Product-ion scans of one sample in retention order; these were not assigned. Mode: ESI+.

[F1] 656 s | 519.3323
226.952;26
239.963;29
267.146;27
270.317;73
271.284;32
295.117;70
296.124;27
307.681;34
312.835;29
312.905;34
317.296;38
334.097;38
335.080;28
345.233;30
346.098;32
346.221;29
347.240;29
354.802;28
370.913;27
376.955;32
377.775;27
407.237;100
420.005;32
450.667;32
459.305;30
465.318;27
488.134;29
488.341;28
501.673;29
514.328;37
516.350;35
516.407;29
517.379;43

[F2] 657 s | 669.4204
47.042;18
158.966;60
174.934;19
226.953;100
264.930;15
294.935;17
335.218;20
353.846;17
360.145;16
362.922;37
423.975;16
430.917;40
439.160;14
456.312;14
480.565;17
498.887;23
500.871;23
512.100;17
531.832;16
566.890;15
573.170;19
602.429;16
603.445;16
605.412;13
621.932;18
634.878;20
639.424;23
640.447;16
643.432;15
648.728;16

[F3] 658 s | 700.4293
150.087;9
158.967;25
173.135;11
179.051;10
183.073;13
202.128;11
226.953;100
228.139;17
246.146;18
256.136;23
261.112;11
274.145;41
302.136;9
310.842;9
317.182;10
320.151;63
321.157;11
322.172;9
342.141;9
362.926;32
396.235;10
416.208;31
430.915;95
476.228;9
498.901;33
528.333;30
529.339;16
584.390;11
588.351;20
618.705;9
628.650;9
640.459;38
641.452;16
645.430;9
669.465;12
698.489;20

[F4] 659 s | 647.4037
121.120;33
131.969;30
158.974;29
226.955;27
227.967;31
238.953;27
293.061;30
306.182;28
362.927;48
379.906;33
405.178;29
421.177;33
424.200;29
430.914;35
432.906;31
442.880;32
444.927;26
463.774;27
498.918;30
507.996;33
508.122;27
509.738;26
512.997;45
535.323;100
536.330;49
537.332;30
547.790;33
571.942;28
583.758;31
611.432;39
613.375;37
614.860;44
631.523;29
631.643;37
643.508;28
645.528;28

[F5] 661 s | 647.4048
90.976;33
158.966;94
175.954;35
226.956;34
289.132;35
293.061;38
336.940;36
362.926;42
364.938;40
373.147;35
378.134;33
379.933;40
379.990;39
423.195;67
426.240;48
430.906;39
431.929;35
440.960;36
442.867;34
446.956;48
474.880;33
475.539;41
479.540;33
503.382;37
507.417;34
517.364;46
523.334;47
532.994;35
535.325;100
536.330;56
582.768;37
589.436;37
610.544;33
627.119;39
644.415;39
644.886;38

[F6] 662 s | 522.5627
127.149;5
139.070;5
158.964;4
184.887;9
214.158;6
226.954;8
252.875;5
253.881;4
254.878;5
283.311;4
317.002;5
320.865;13
321.862;4
322.683;4
388.851;7
407.234;5
430.922;4
453.165;5
455.316;5
459.941;5
476.382;5
479.057;4
480.513;10
481.517;8
486.307;4
506.203;5
519.364;100
520.212;5
520.370;72
520.582;7
520.639;4

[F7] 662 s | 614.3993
90.993;16
123.124;15
149.100;23
158.966;16
211.088;14
220.035;13
226.155;18
226.928;16
226.956;15
276.955;13
299.057;13
316.124;17
328.991;16
372.173;16
372.302;18
390.194;64
391.191;28
395.378;13
406.340;17
407.312;15
447.238;13
502.313;100
503.314;49
508.781;17
519.286;14
523.931;13
529.462;13
545.398;15
558.369;22
561.947;13
566.898;23
582.883;16
611.422;100
611.914;60
612.084;16
612.424;18

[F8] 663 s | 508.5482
158.962;51
175.147;41
215.968;34
226.953;100
240.275;39
254.281;36
257.197;38
257.273;37
281.308;34
284.314;43
291.116;37
306.897;39
328.956;41
371.155;44
381.307;40
401.704;50
414.181;37
414.765;38
417.778;46
437.215;35
439.160;58
439.812;49
440.162;36
442.910;39
471.806;51
474.311;47
503.231;37
504.097;39
504.795;48
505.549;36

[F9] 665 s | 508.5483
132.982;56
158.961;55
158.970;48
239.255;55
252.887;84
257.305;51
264.263;52
270.310;100
270.977;51
272.805;56
284.287;52
303.046;51
306.016;60
308.884;49
310.702;52
319.122;49
327.089;49
347.797;58
362.961;60
371.159;59
386.126;53
396.044;52
397.249;67
406.999;73
413.040;52
440.133;52
452.164;71
453.788;59
487.704;48
490.548;52
506.362;55
506.410;53
506.557;86
506.706;48

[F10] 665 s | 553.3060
151.021;7
158.965;6
226.958;9
255.289;8
266.286;8
268.180;6
268.962;7
282.317;6
293.842;6
308.105;7
328.288;6
441.015;7
441.215;7
442.214;6
443.862;8
462.096;7
493.576;8
497.282;100
497.928;7
498.199;6
498.284;39
499.286;16
506.603;6
508.558;5
518.824;8
520.349;7
520.585;6
536.982;6
550.458;7
550.627;12
551.341;6
551.523;5
551.620;7
551.679;8

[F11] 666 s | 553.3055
94.049;3
185.137;4
216.943;4
226.952;3
256.259;4
268.975;4
270.266;3
283.321;3
285.977;3
298.352;7
304.225;3
307.099;3
309.129;3
310.116;4
314.319;4
337.921;3
385.152;6
386.145;3
395.391;3
418.258;4
441.219;15
464.533;3
465.529;3
476.534;3
483.532;4
491.151;4
495.368;4
496.175;3
497.154;4
497.279;100
498.281;33
499.288;13
500.266;5
550.577;4
550.630;7
551.631;7

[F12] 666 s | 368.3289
91.863;9
118.883;9
130.038;8
184.898;8
242.262;10
252.881;7
282.317;100
282.822;11
283.322;15
284.319;13
298.313;8
301.212;8
308.329;13
308.373;8
310.348;8
312.332;8
321.101;7
324.330;6
325.323;8
326.343;44
327.346;27
328.346;7
343.870;8
346.017;7

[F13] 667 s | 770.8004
90.974;10
141.176;8
158.964;31
216.099;7
226.953;100
263.132;7
268.965;7
294.940;8
299.226;10
303.212;8
345.207;8
352.807;7
357.284;8
362.931;46
363.953;9
364.920;7
422.898;9
430.520;8
430.911;31
434.813;7
459.342;7
488.737;9
496.906;7
498.902;24
499.904;7
501.397;8
542.025;7
552.603;7
566.890;31
617.577;8
634.885;22
680.310;8
700.474;7
702.856;15
729.991;10
760.853;8

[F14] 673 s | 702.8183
155.133;8
158.966;30
172.048;9
200.956;8
226.953;100
228.959;9
247.138;9
274.144;9
283.733;7
294.940;21
321.872;7
362.932;38
376.160;7
430.653;7
430.916;82
430.991;8
431.921;13
432.915;9
445.338;6
481.330;7
487.330;7
498.903;23
500.902;8
532.416;6
566.888;37
619.399;7
640.456;9
641.440;7
668.233;7
669.471;17
669.960;12
698.984;13
699.474;13
699.605;7
699.995;7
700.481;16

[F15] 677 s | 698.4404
158.966;18
214.158;11
226.952;100
227.948;9
249.153;10
265.961;9
273.206;10
294.938;15
294.962;10
301.164;9
311.295;21
357.141;9
362.929;24
420.891;9
430.917;58
430.956;17
437.182;9
498.901;29
557.465;9
558.869;10
559.874;9
561.490;10
566.889;47
594.443;10
626.865;10
633.465;16
669.480;9
695.630;9
695.735;9
695.987;14
696.024;9
696.517;12
696.632;12

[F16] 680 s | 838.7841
102.872;7
106.953;11
158.965;16
207.001;8
226.954;100
227.126;7
227.957;15
242.931;8
277.101;8
334.785;7
362.937;17
429.364;7
430.918;31
452.510;8
462.856;11
466.963;9
468.142;7
498.668;7
498.899;12
500.928;9
504.413;7
506.427;9
507.126;7
519.362;9
566.887;37
567.900;9
585.461;7
631.467;9
634.863;19
639.550;8
701.115;8
702.867;24
703.858;17
759.529;7
770.852;15
834.696;8

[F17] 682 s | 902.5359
74.092;8
226.951;100
227.957;10
294.941;16
304.145;9
308.156;8
323.155;11
325.158;9
331.116;9
342.174;9
344.191;12
349.145;9
362.932;15
367.075;10
421.287;9
430.908;18
445.229;9
485.214;9
513.222;11
549.300;9
566.892;9
593.295;9
631.858;9
633.435;11
634.873;22
702.867;20
703.869;9
724.870;9
770.842;14
841.912;9
844.573;9
845.534;20
893.568;8
899.603;17
899.700;10
900.739;11

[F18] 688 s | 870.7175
90.974;8
158.963;20
158.999;8
184.887;9
211.085;7
226.953;100
228.959;9
234.086;9
243.938;7
268.939;7
269.962;8
294.943;8
301.188;7
308.932;7
362.922;12
364.919;7
394.896;7
430.915;11
498.922;16
514.887;7
522.588;7
542.807;8
566.887;46
584.855;8
634.883;14
676.380;7
734.506;7
735.501;8
769.565;20
770.843;11
771.545;11
803.857;7
838.842;12
867.569;8
868.344;7
868.575;14

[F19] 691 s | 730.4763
144.095;19
146.068;17
189.085;22
207.104;64
221.078;16
226.947;30
235.096;58
261.081;28
261.105;27
279.088;96
280.087;16
297.098;36
317.173;36
320.888;21
335.218;20
353.156;27
362.931;41
430.916;26
509.239;17
523.337;17
561.342;52
570.000;17
616.381;20
617.398;20
621.360;54
622.362;17
623.367;29
673.468;100
674.467;54
685.441;16
697.320;19
698.485;16
699.496;18
727.522;25
727.595;48
728.511;24

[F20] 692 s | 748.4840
141.013;23
158.964;41
175.002;29
216.916;25
226.952;82
228.085;46
242.927;36
271.022;33
291.091;24
312.213;56
320.858;27
330.159;28
337.101;25
343.198;29
362.926;31
379.269;27
395.220;24
430.910;38
447.893;23
486.381;23
494.566;43
506.349;33
554.404;26
576.384;42
576.443;24
582.993;24
636.404;26
637.433;23
685.442;23
688.506;100
709.378;73
710.377;34
711.374;37
745.543;34
745.839;29
746.846;79

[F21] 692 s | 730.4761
145.102;13
158.963;23
189.090;24
207.099;58
226.952;100
235.100;19
251.091;32
261.076;16
279.087;98
280.091;37
297.095;34
297.137;16
345.835;11
362.927;34
430.915;40
449.215;16
494.566;23
498.899;23
505.205;12
509.228;13
561.339;58
592.821;18
601.846;12
616.359;13
617.405;14
618.392;13
618.408;11
621.366;30
673.462;82
674.458;22
675.470;14
686.439;15
698.490;19
699.472;13
727.573;14
728.510;31

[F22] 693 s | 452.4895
62.073;69
133.055;61
226.961;70
228.270;55
230.259;52
242.296;88
262.022;66
280.134;81
299.040;61
362.919;52
372.179;52
382.201;58
385.169;100
386.192;57
414.286;75
414.687;57
418.017;84
449.349;52

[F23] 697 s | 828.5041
129.052;28
154.123;29
200.955;40
226.953;100
242.919;30
265.112;48
265.141;32
285.166;36
287.143;28
292.962;28
294.941;49
303.177;28
316.157;35
334.167;89
355.158;30
357.228;27
364.186;30
379.933;28
388.860;29
437.894;28
474.941;30
476.204;28
486.281;39
544.325;30
573.485;27
656.413;39
658.508;31
694.828;27
710.591;40
713.470;28
718.443;31
768.532;53
770.553;28
771.550;29
825.641;81
826.639;63

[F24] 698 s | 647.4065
119.050;8
147.046;7
149.059;7
184.847;9
193.049;11
211.057;12
212.064;14
226.950;12
243.146;9
284.297;7
322.175;12
336.375;7
362.922;10
363.170;7
367.143;8
405.186;14
423.202;38
424.199;10
425.201;9
426.207;7
430.915;7
446.887;10
461.251;10
462.262;7
475.304;9
476.311;8
479.276;8
496.541;8
515.761;10
532.586;9
535.323;100
536.324;40
588.253;9
591.396;9
592.399;9
645.539;16

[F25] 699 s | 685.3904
158.962;100
174.960;67
175.957;64
178.219;73
219.103;71
226.955;52
239.107;69
284.266;51
298.827;66
301.226;63
305.177;74
321.162;49
329.230;55
346.180;51
352.836;55
361.139;56
362.924;77
379.933;59
438.844;58
441.223;55
446.877;48
447.927;60
464.529;55
547.180;60
547.860;66
564.612;51
566.899;49
577.371;49
598.994;69
604.799;55
617.521;95
618.495;52
671.493;67
681.203;70
681.462;53
683.456;82

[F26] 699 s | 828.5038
153.092;25
173.099;29
216.927;47
217.116;26
226.955;100
245.187;29
278.182;26
294.945;26
295.117;37
310.143;26
328.160;25
332.156;26
334.167;77
337.657;26
354.896;26
362.926;57
374.160;33
375.155;27
420.895;27
458.325;31
487.972;31
549.493;29
551.492;40
573.380;33
634.871;26
656.416;45
657.421;27
658.441;52
713.453;27
716.436;26
768.534;81
769.543;31
770.540;40
813.235;26
825.649;54
826.643;82

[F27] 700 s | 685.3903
154.911;39
158.966;73
226.953;49
231.200;45
277.122;48
296.102;43
320.864;45
379.918;44
382.985;44
447.231;43
454.385;54
478.863;46
483.946;40
495.258;39
568.673;59
569.542;43
585.107;41
588.579;53
616.753;41
617.119;45
651.288;46
653.820;46
654.466;45
656.413;41
664.461;44
665.161;43
667.812;44
674.384;45
682.327;43
682.675;53
682.805;44
683.417;100
683.450;81

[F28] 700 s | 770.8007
73.094;8
108.078;18
146.119;7
158.966;24
158.990;7
211.068;7
226.952;100
226.991;8
268.183;7
292.926;7
295.305;6
297.000;7
362.927;22
363.935;6
376.280;6
430.913;33
432.926;6
439.162;7
483.320;8
491.850;7
498.902;26
499.893;9
500.254;7
501.381;8
533.267;7
565.110;6
566.890;24
567.900;7
634.881;27
635.447;7
663.394;7
702.855;19
721.388;7
766.812;7
767.997;7
768.536;6

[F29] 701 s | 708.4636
158.963;13
165.090;5
185.077;6
200.951;8
226.952;10
228.948;5
243.943;5
311.120;6
363.178;9
383.776;5
430.901;6
434.241;6
439.200;38
442.178;5
453.198;5
490.336;5
495.269;100
496.271;12
497.275;15
497.338;5
551.329;45
552.334;19
553.423;5
574.397;5
604.262;5
607.388;19
607.775;6
608.384;20
609.404;7
663.455;50
664.456;47
665.787;5
669.294;6
695.364;6
705.489;8
706.609;5

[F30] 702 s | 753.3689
135.125;6
158.966;10
164.068;8
181.108;6
219.068;6
219.103;6
226.954;12
243.935;7
321.259;8
351.280;8
362.922;8
379.204;7
413.202;7
430.909;6
435.354;6
439.149;7
447.908;13
481.296;6
498.919;7
539.822;6
554.397;7
566.895;6
576.335;6
618.142;7
665.797;6
669.453;9
685.431;100
685.814;6
686.439;42
687.443;8
688.440;8
704.436;6
709.375;11
710.373;9
711.383;16
751.474;6

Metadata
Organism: Cyanobacteria
Instrument: maXis
Preparation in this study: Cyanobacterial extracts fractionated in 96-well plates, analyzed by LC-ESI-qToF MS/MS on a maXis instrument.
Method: LC-ESI-qToF MS/MS, maXis
Data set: Cyanobacteria
Repository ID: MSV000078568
